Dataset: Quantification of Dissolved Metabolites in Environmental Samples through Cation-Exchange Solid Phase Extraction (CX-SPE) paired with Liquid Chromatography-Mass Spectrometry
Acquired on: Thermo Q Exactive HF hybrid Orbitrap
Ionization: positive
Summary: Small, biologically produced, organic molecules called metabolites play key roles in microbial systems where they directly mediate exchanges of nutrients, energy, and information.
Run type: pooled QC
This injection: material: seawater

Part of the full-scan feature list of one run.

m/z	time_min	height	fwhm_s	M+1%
109.102	0.04	1.1e5	8	-
230.085	0.07	1.1e5	6	-
226.054	0.09	1.2e5	7	-
213.277	0.09	1.1e5	5	-
279.158	0.09	1.1e5	6	-
186.185	0.10	1.1e5	7	-
66.035	0.10	9.4e4	32	-
128.107	0.10	8.1e4	6	-
162.076	0.12	8.8e4	6	-
381.239	0.13	1.1e5	15	-
520.356	0.13	8.9e4	4	-
339.265	0.13	8.1e4	11	-
394.190	0.13	6.7e4	12	-
199.049	0.13	5.3e4	46	-
167.986	0.13	3.5e4	9	-
155.087	0.15	8.8e4	6	-
533.351	0.15	8.3e4	6	-
179.035	0.15	5.6e4	7	-
298.176	0.15	4.2e4	36	-
148.097	0.15	3.5e4	7	-
297.192	0.15	3.1e4	15	-
212.901	0.15	2.4e4	26	-
394.234	0.16	1.2e5	28	26
284.197	0.16	7.6e4	36	-
288.207	0.16	6.8e4	103	-
312.276	0.16	4.9e4	34	-
449.338	0.16	4.9e4	18	-
277.200	0.16	4.4e4	68	-
304.249	0.16	4.3e4	31	-
323.057	0.16	3.5e4	81	-
506.206	0.16	2.8e4	12	-
244.134	0.18	7.9e4	128	-
302.223	0.18	6.2e4	107	-
390.239	0.18	3.1e4	13	-
462.260	0.18	2.6e4	13	-
398.217	0.18	2.5e4	46	-
217.107	0.18	2.4e4	9	-
381.177	0.18	2.4e4	6	-
144.081	0.20	3.7e4	62	-
106.066	0.20	2.7e4	20	-
